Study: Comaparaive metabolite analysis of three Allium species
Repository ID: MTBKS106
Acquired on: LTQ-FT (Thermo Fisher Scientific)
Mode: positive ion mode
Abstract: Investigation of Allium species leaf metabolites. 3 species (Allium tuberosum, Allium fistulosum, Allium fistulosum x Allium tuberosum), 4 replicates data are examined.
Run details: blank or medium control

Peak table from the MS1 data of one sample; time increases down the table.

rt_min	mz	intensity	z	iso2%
50.90	628.185	3.5e4	-	-
50.90	669.161	2.3e4	-	-
50.90	663.457	2.2e4	-	-
50.90	593.149	2.2e4	-	-
50.90	670.186	2.2e4	-	-
50.90	537.168	1.6e4	-	-
50.94	810.440	4.1e4	-	-
50.94	953.863	4.0e4	-	-
50.94	742.217	1.7e4	-	-
50.97	1287.186	2.5e4	-	-
51.00	627.380	2.3e4	-	-
51.00	687.173	2.0e4	-	-
51.00	554.187	1.6e4	-	-
51.03	707.173	5.4e4	1	-
51.03	778.251	2.4e4	-	-
51.03	864.295	2.3e4	-	-
51.03	705.198	1.7e4	-	-
51.03	236.178	1.5e4	-	-
51.03	702.265	1.4e4	-	-
51.03	610.319	1.3e4	-	-
51.06	850.236	5.5e4	-	-
51.06	777.221	4.0e4	-	-
51.06	715.595	2.6e4	-	-
51.06	810.874	1.9e4	-	-
51.06	520.132	1.2e4	-	-
51.10	666.608	3.0e4	-	-
51.10	776.271	1.9e4	-	-
51.10	1102.667	1.4e4	-	-
51.13	520.140	5.9e4	-	-
51.13	380.029	5.4e4	-	-
51.13	382.031	5.1e4	-	-
51.13	671.173	2.8e4	-	-
51.13	756.246	2.3e4	-	-
51.13	717.217	2.3e4	-	-
51.13	791.235	1.9e4	-	-
51.16	817.216	6.1e4	1	-
51.16	685.176	3.4e4	-	-
51.16	945.208	3.1e4	-	-
51.16	818.919	2.3e4	-	-
51.16	470.359	2.3e4	-	-
51.16	630.205	2.1e4	-	-
51.16	1125.732	2.0e4	-	-
51.16	610.214	1.8e4	-	-
51.16	378.020	1.7e4	-	-
51.16	948.207	1.6e4	-	-
51.16	538.104	1.6e4	-	-
51.19	537.160	3.7e4	-	-
51.19	810.941	3.0e4	-	-
51.19	539.139	1.2e4	-	-
51.22	928.273	2.1e4	-	-
51.22	892.235	2.0e4	-	-
51.22	669.163	1.6e4	-	-
51.22	236.188	1.3e4	-	-
51.25	954.866	3.1e4	-	-
51.25	613.178	2.3e4	-	-
51.25	703.243	2.0e4	-	-
51.25	686.176	1.9e4	-	-
51.25	611.301	1.6e4	-	-
51.28	776.220	6.4e4	-	-
51.28	371.102	5.5e4	-	-
51.28	790.222	2.2e4	-	-
51.28	851.280	1.9e4	-	-
51.28	235.186	1.4e4	-	-
51.32	741.182	3.9e4	-	-
51.32	777.205	1.8e4	-	-
51.35	668.194	1.4e4	-	-
51.35	851.222	1.3e4	-	-
51.41	554.168	3.2e4	-	-
51.44	716.218	5.9e4	-	-
51.44	704.200	3.8e4	1	-
51.44	628.185	3.2e4	-	-
51.44	716.247	3.0e4	-	-
51.44	868.267	2.1e4	-	-
51.47	741.181	4.3e4	-	-
51.47	817.265	1.7e4	-	-
51.47	1086.334	1.4e4	-	-
51.50	776.254	4.2e4	1	-
51.50	850.278	2.9e4	-	-
51.50	643.591	2.8e4	-	-
51.50	611.278	2.6e4	-	-
51.50	850.222	2.6e4	-	-
51.50	642.200	1.8e4	-	-
51.53	778.217	2.6e4	-	-
51.53	872.163	2.0e4	-	-
51.53	445.122	1.8e4	-	-
51.53	718.428	1.8e4	-	-
51.53	520.147	1.7e4	-	-
51.53	741.249	1.2e4	-	-
51.57	889.240	5.8e4	-	-
51.57	553.264	3.6e4	-	-
51.57	1074.314	3.6e4	-	-
51.57	701.401	2.5e4	-	-
51.57	709.170	2.5e4	-	-
51.57	743.211	2.1e4	-	-
51.57	579.273	1.6e4	-	-
51.60	1103.713	2.6e4	-	-
51.60	376.025	2.1e4	-	-
51.60	892.237	2.0e4	-	-
51.60	855.250	1.6e4	-	-
51.63	382.031	5.1e4	-	-
51.63	628.209	2.9e4	-	-
51.63	1072.317	2.6e4	-	-
51.63	554.188	2.3e4	-	-
51.63	778.252	2.3e4	-	-
51.63	379.045	2.1e4	-	-
51.63	865.298	1.6e4	-	-
51.63	611.218	9.8e3	-	-
51.66	554.169	3.7e4	-	-
51.66	792.230	1.9e4	-	-
51.66	816.195	1.3e4	-	-
51.69	553.362	3.4e4	-	-
51.69	742.183	2.5e4	-	-
51.69	794.248	1.9e4	-	-
51.69	609.211	1.7e4	-	-
51.72	864.293	2.3e4	-	-
51.75	614.487	2.2e4	-	-
51.75	925.253	1.9e4	-	-
51.75	687.173	1.8e4	-	-
51.75	537.168	1.8e4	-	-
51.75	1078.272	1.4e4	-	-
51.79	1124.725	4.4e4	-	-
51.79	609.314	3.2e4	-	-
51.79	810.455	1.7e4	-	-
51.79	595.158	1.7e4	-	-
51.79	1119.736	1.6e4	-	-
51.82	540.950	3.9e4	-	-
51.82	704.199	3.7e4	-	-
51.82	964.261	2.4e4	-	-
51.82	741.215	2.4e4	-	-
51.82	1101.664	1.9e4	-	-
51.82	810.873	1.8e4	-	-
51.82	776.270	1.6e4	-	-
51.85	685.205	2.8e4	-	-
51.85	625.279	2.4e4	-	-
51.85	720.227	2.3e4	-	-
51.85	818.989	2.2e4	-	-
51.85	791.233	2.0e4	-	-
51.85	924.303	1.9e4	-	-
51.88	702.232	6.2e4	-	-
51.88	1255.542	1.9e4	-	-
51.88	575.108	1.6e4	-	-
51.88	664.461	1.3e4	-	-
51.88	376.051	1.2e4	-	-
51.91	741.182	3.4e4	-	-
51.91	829.264	2.2e4	-	-
51.91	791.273	1.8e4	-	-
51.91	555.168	1.7e4	-	-
51.91	705.200	1.6e4	-	-
51.91	811.381	1.4e4	-	-
51.91	609.224	1.1e4	-	-
51.94	812.424	2.5e4	-	-
51.94	570.328	2.3e4	-	-
51.94	756.245	1.2e4	-	-
51.97	865.248	2.9e4	-	-
51.97	743.179	1.7e4	-	-
52.00	776.209	3.6e4	-	-
52.00	851.237	3.5e4	-	-
52.00	311.996	3.4e4	-	-
52.00	1042.485	2.9e4	-	-
52.00	1271.688	2.3e4	-	-
52.00	864.315	1.3e4	-	-
52.03	1078.273	1.9e4	-	-
52.03	812.426	1.7e4	-	-
52.06	891.238	3.0e4	1	-
52.06	668.196	1.4e4	-	-
52.09	741.183	3.1e4	-	-
52.09	377.034	1.4e4	-	-
52.12	716.247	3.7e4	1	-
52.12	236.182	1.9e4	-	-
52.12	790.288	1.8e4	-	-
52.12	519.155	1.4e4	-	-
52.15	1073.317	2.3e4	-	-
52.15	899.641	2.1e4	-	-
52.15	665.359	1.9e4	-	-
52.15	850.205	1.3e4	-	-
52.18	628.186	2.7e4	-	-
52.18	791.233	2.2e4	1	-
52.21	810.372	2.5e4	-	-
52.21	938.267	1.9e4	-	-
52.21	663.457	1.8e4	-	-
52.21	810.858	1.5e4	-	-
52.24	371.102	4.0e4	-	-
52.24	1125.655	3.5e4	-	-
52.24	570.327	2.3e4	-	-
52.24	924.253	1.9e4	-	-
52.24	719.214	1.8e4	-	-
52.24	815.199	1.6e4	-	-
52.27	537.143	3.8e4	1	-
52.27	865.251	3.6e4	-	-
52.27	708.173	3.3e4	-	-
52.27	717.218	2.9e4	-	-
52.27	685.176	2.5e4	-	-
52.27	519.133	2.3e4	-	-
52.27	718.425	1.7e4	-	-
52.27	377.047	1.5e4	-	-
52.27	236.177	1.3e4	-	-
52.27	777.195	1.1e4	-	-
52.31	855.191	1.7e4	-	-
52.31	376.051	1.7e4	-	-
52.34	963.259	2.6e4	-	-
52.34	741.216	1.6e4	-	-
52.34	739.378	1.4e4	-	-
52.34	811.443	1.4e4	-	-
52.37	866.234	2.3e4	-	-
52.37	628.212	1.7e4	-	-
52.40	890.240	3.4e4	-	-
52.40	829.265	2.4e4	-	-
52.40	376.024	2.1e4	-	-
52.40	850.278	1.8e4	-	-
52.40	855.257	1.2e4	-	-
52.43	380.029	4.0e4	-	-
52.43	703.235	2.2e4	-	-
52.43	445.122	2.1e4	-	-
52.43	777.257	1.8e4	-	-
52.43	611.160	1.8e4	-	-
52.43	709.170	1.7e4	-	-
52.43	776.194	1.5e4	-	-
52.43	811.384	1.4e4	-	-
52.43	742.169	1.3e4	-	-
52.46	371.102	3.7e4	-	-
52.46	667.193	3.0e4	-	-
52.46	792.447	1.7e4	-	-
52.46	1125.731	1.7e4	-	-
52.46	715.596	1.4e4	-	-
52.46	309.995	1.4e4	-	-
52.49	308.002	6.4e4	-	-
52.49	893.282	2.7e4	-	-
52.49	376.028	1.7e4	-	-
52.55	380.038	3.2e4	-	-
52.55	818.989	2.6e4	-	-
52.55	817.265	2.0e4	-	-
52.55	1079.274	1.9e4	-	-
52.55	777.207	1.8e4	-	-
52.55	611.301	1.3e4	-	-
52.58	611.279	3.1e4	-	-
52.58	781.173	1.4e4	-	-
52.58	743.179	1.3e4	-	-
52.58	853.218	1.3e4	-	-
52.61	716.218	6.1e4	-	-
52.61	382.031	5.0e4	-	-
52.61	380.029	4.7e4	-	-
52.61	791.228	2.8e4	-	-
52.61	928.273	2.1e4	-	-
52.61	737.363	2.0e4	-	-
52.61	705.229	1.6e4	-	-
52.61	668.196	1.1e4	-	-
52.64	718.244	3.2e4	-	-
52.64	1271.689	2.5e4	-	-
52.64	1088.334	2.5e4	-	-
52.64	1271.787	1.8e4	-	-
52.64	631.194	1.4e4	-	-
52.67	610.215	2.6e4	-	-
52.67	810.389	2.5e4	-	-
52.67	953.864	2.1e4	-	-
52.67	470.360	2.1e4	-	-
52.67	630.205	1.8e4	-	-
52.67	378.022	1.6e4	-	-
52.67	685.218	1.3e4	-	-
52.70	798.168	5.4e4	-	-
52.70	607.268	3.3e4	-	-
52.70	718.215	2.9e4	-	-
52.70	685.440	2.2e4	-	-
52.70	1255.545	2.1e4	-	-
52.70	701.401	2.1e4	-	-
52.70	519.132	1.9e4	-	-
52.73	790.233	4.3e4	-	-
52.73	235.185	2.1e4	-	-
52.73	1125.730	1.8e4	-	-
52.73	568.183	1.1e4	-	-
52.79	555.185	2.0e4	-	-
52.79	667.235	1.8e4	-	-
52.79	864.219	1.6e4	-	-
52.79	742.182	1.4e4	-	-
52.79	793.270	9.6e3	-	-
52.82	816.991	4.6e4	-	-
52.82	1495.667	2.6e4	-	-
52.82	1073.319	2.6e4	-	-
52.82	1019.228	1.8e4	1	-
52.85	694.502	2.4e4	-	-
52.85	594.159	1.6e4	-	-
52.88	800.164	2.1e4	-	-
52.88	376.053	1.5e4	-	-
52.88	810.962	1.3e4	-	-
52.91	810.441	2.6e4	-	-
52.91	702.159	1.3e4	-	-
52.95	309.999	6.2e4	-	-
52.95	812.997	2.1e4	-	-
52.95	1274.750	1.9e4	-	-
52.95	612.212	1.8e4	-	-
52.95	781.228	1.2e4	-	-
52.97	898.637	5.6e4	-	-
52.97	665.360	2.3e4	-	-
52.97	1195.755	1.7e4	-	-
53.01	1124.559	1.1e4	-	-
53.03	963.262	1.9e4	-	-
53.03	811.385	1.9e4	-	-
53.03	777.207	1.8e4	-	-
53.03	667.205	1.7e4	-	-
53.03	668.164	1.6e4	-	-
53.03	810.456	1.5e4	-	-
53.03	642.201	1.4e4	-	-
53.07	685.176	2.2e4	-	-
53.07	717.207	2.0e4	-	-
53.07	815.997	1.4e4	-	-
53.10	628.184	2.3e4	-	-
53.10	685.207	1.7e4	-	-
53.10	814.969	1.6e4	-	-
53.10	897.610	1.4e4	-	-
53.10	705.197	1.3e4	-	-
53.10	924.303	1.2e4	-	-
53.13	702.232	5.7e4	-	-
53.13	1087.335	4.3e4	-	-
53.13	720.227	3.1e4	-	-
53.13	939.267	1.5e4	-	-
53.16	716.218	6.4e4	-	-
53.16	782.193	4.4e4	-	-
53.16	371.102	3.7e4	-	-
53.16	554.169	2.8e4	-	-
53.16	811.911	1.7e4	-	-
53.16	235.186	1.5e4	-	-
53.16	379.046	1.2e4	-	-
53.19	1072.318	2.3e4	-	-
53.19	1001.298	2.3e4	-	-
53.22	665.360	1.9e4	-	-
53.22	663.457	1.8e4	-	-
53.22	608.271	1.4e4	-	-
53.22	1040.457	1.3e4	-	-
53.22	376.028	1.1e4	-	-
53.25	666.608	2.4e4	-	-
53.25	1006.253	2.3e4	-	-
53.25	554.188	1.7e4	-	-
53.25	758.281	1.7e4	-	-
53.25	703.245	9.9e3	-	-
53.28	790.233	4.2e4	1	-
53.28	947.207	4.0e4	-	-
53.28	311.996	2.8e4	-	-
53.28	555.185	2.4e4	-	-
53.28	1079.275	2.1e4	-	-
53.28	830.268	2.0e4	-	-
53.28	811.406	2.0e4	-	-
53.28	628.223	1.4e4	-	-
53.31	371.102	3.6e4	-	-
53.31	928.276	2.2e4	-	-
53.31	642.202	1.8e4	-	-
53.31	790.288	1.6e4	-	-
53.31	855.190	1.6e4	-	-
53.31	866.233	1.5e4	-	-
53.31	611.302	1.2e4	-	-
53.34	794.247	2.8e4	-	-
53.34	800.165	2.0e4	-	-
53.34	1271.691	2.0e4	-	-
53.34	778.206	1.6e4	-	-
53.34	1016.310	1.5e4	-	-
53.34	815.198	1.2e4	-	-
53.34	1123.552	1.2e4	-	-
53.37	925.254	1.7e4	-	-
53.40	708.174	2.1e4	-	-
53.43	810.440	2.9e4	-	-
53.43	741.183	2.3e4	-	-
53.43	609.314	2.3e4	-	-
53.43	702.182	1.8e4	-	-
53.43	705.230	1.6e4	-	-
53.43	897.610	1.4e4	-	-
53.43	668.196	1.3e4	-	-
53.43	519.152	1.3e4	-	-
53.46	799.165	3.8e4	-	-
53.46	1123.756	3.1e4	-	-
53.46	818.989	2.8e4	-	-
53.46	540.615	2.3e4	-	-
53.46	709.171	2.3e4	-	-
53.46	718.430	1.9e4	-	-
53.46	791.273	1.8e4	-	-
53.46	776.271	1.8e4	1	-
53.46	756.245	1.5e4	-	-
53.46	1089.333	1.4e4	-	-
53.49	702.244	3.1e4	-	-
53.49	783.190	3.0e4	-	-
53.49	864.315	1.5e4	-	-
53.49	869.268	1.3e4	-	-
53.49	924.305	1.2e4	-	-
53.52	309.999	6.4e4	-	-
53.52	725.144	2.7e4	-	-
53.52	703.233	2.3e4	-	-
53.52	811.445	1.6e4	-	-
53.52	872.165	1.4e4	-	-
53.52	1271.827	1.1e4	-	-
53.55	797.148	1.7e4	-	-
53.55	667.236	1.3e4	-	-
53.55	810.340	1.2e4	-	-
53.58	776.255	2.9e4	-	-
53.58	537.143	2.9e4	-	-
53.58	810.889	2.0e4	-	-
53.58	609.456	1.7e4	-	-
53.58	705.195	1.5e4	-	-
53.58	852.219	1.5e4	-	-
53.58	850.205	1.1e4	-	-
53.61	553.264	2.8e4	-	-
53.61	810.958	1.0e4	-	-
53.64	716.261	2.3e4	-	-
53.64	1274.748	2.0e4	-	-
